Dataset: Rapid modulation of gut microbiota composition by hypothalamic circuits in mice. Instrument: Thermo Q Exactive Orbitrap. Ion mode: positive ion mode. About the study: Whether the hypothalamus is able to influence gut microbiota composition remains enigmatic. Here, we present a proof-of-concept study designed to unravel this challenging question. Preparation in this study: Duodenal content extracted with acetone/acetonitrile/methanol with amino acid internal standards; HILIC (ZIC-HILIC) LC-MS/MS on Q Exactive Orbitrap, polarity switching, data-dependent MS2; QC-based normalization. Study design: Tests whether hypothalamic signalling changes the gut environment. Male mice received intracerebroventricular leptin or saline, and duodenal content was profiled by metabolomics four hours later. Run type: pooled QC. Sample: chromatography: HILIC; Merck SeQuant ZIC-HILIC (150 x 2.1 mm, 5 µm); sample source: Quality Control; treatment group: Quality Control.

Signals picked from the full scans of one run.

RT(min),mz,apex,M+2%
4.63,293.1855,8.2e4,-
4.63,347.1343,7.4e4,-
4.63,195.1492,6.8e4,-
4.63,795.5915,6.2e4,-
4.63,165.1021,5.9e4,-
4.63,92.0368,5.8e4,-
4.63,231.1701,5.4e4,-
4.63,209.1382,5.1e4,-
4.63,184.1332,5.1e4,-
4.63,552.2065,3.9e4,-
4.63,245.1858,3.7e4,-
4.68,122.0964,9.3e5,-
4.68,272.0999,6.2e5,-
4.68,79.0291,4.6e5,-
4.68,387.2233,2.6e5,-
4.68,430.3674,2.6e5,-
4.68,306.2786,1.5e5,-
4.68,81.0422,1.1e5,-
4.68,397.2437,8.0e4,-
4.68,432.2083,5.5e4,-
4.68,388.3053,3.4e4,-
4.74,182.1538,7.6e5,-
4.74,183.0915,4.2e5,-
4.74,150.1275,4.1e5,-
4.74,60.0810,4.0e5,-
4.74,272.1852,3.4e5,-
4.74,98.0600,3.2e5,-
4.74,180.1381,2.6e5,-
4.74,173.1073,2.0e5,-
4.74,115.1229,1.6e5,-
4.74,138.1277,1.5e5,-
4.74,369.2127,1.5e5,-
4.74,330.2996,1.2e5,-
4.74,331.0952,9.5e4,-
4.74,148.0363,7.9e4,-
4.74,96.0574,7.5e4,-
4.74,276.1009,6.9e4,-
4.74,177.1386,6.8e4,-
4.74,302.1705,6.3e4,-
4.74,114.0621,6.0e4,-
4.74,111.0917,5.9e4,-
4.74,86.0235,5.9e4,-
4.74,513.3017,5.5e4,-
4.74,189.0809,5.4e4,-
4.74,107.0603,4.9e4,-
4.74,217.1182,4.3e4,-
4.74,161.1072,4.1e4,-
4.74,181.0971,3.9e4,-
4.74,71.0604,3.8e4,-
4.74,292.0958,3.7e4,-
4.74,372.2877,3.6e4,-
4.79,116.0706,1.6e6,-
4.79,74.0964,1.2e6,-
4.79,72.0808,6.7e5,-
4.79,446.3989,6.6e5,-
4.79,108.0681,5.9e5,-
4.79,96.0637,4.5e5,-
4.79,88.0757,4.5e5,-
4.79,150.0774,1.7e5,-
4.79,211.0688,1.6e5,-
4.79,88.1120,1.4e5,-
4.79,123.0853,1.2e5,-
4.79,200.1069,1.0e5,-
4.79,267.0972,9.0e4,-
4.79,76.0757,8.7e4,-
4.79,428.3518,7.8e4,-
4.79,589.3511,7.6e4,-
4.79,168.1230,6.1e4,-
4.79,566.2275,5.8e4,-
4.79,114.0703,5.8e4,-
4.79,163.0615,5.7e4,-
4.79,105.9534,4.5e4,-
4.79,81.0250,4.4e4,-
4.79,458.3627,4.2e4,-
4.79,158.0811,4.1e4,-
4.79,141.0658,3.9e4,-
4.85,130.0499,1.5e6,-
4.85,100.0756,1.4e6,-
4.85,160.1331,7.8e5,-
4.85,172.0603,4.7e5,-
4.85,168.0654,3.0e5,-
4.85,390.3209,2.5e5,-
4.85,340.1247,2.3e5,-
4.85,171.0763,1.9e5,-
4.85,141.1134,1.7e5,-
4.85,151.1229,1.5e5,-
4.85,84.0443,1.4e5,-
4.85,131.0161,1.3e5,-
4.85,147.0764,1.1e5,-
4.85,229.1544,1.1e5,-
4.85,103.9552,8.9e4,-
4.85,150.0550,8.7e4,-
4.85,106.0525,8.5e4,-
4.85,148.0488,7.7e4,-
4.85,273.1230,7.3e4,-
4.85,294.2271,6.9e4,-
4.85,149.0420,6.6e4,-
4.85,152.0817,6.5e4,-
4.85,503.2452,6.4e4,-
4.85,676.3649,6.3e4,-
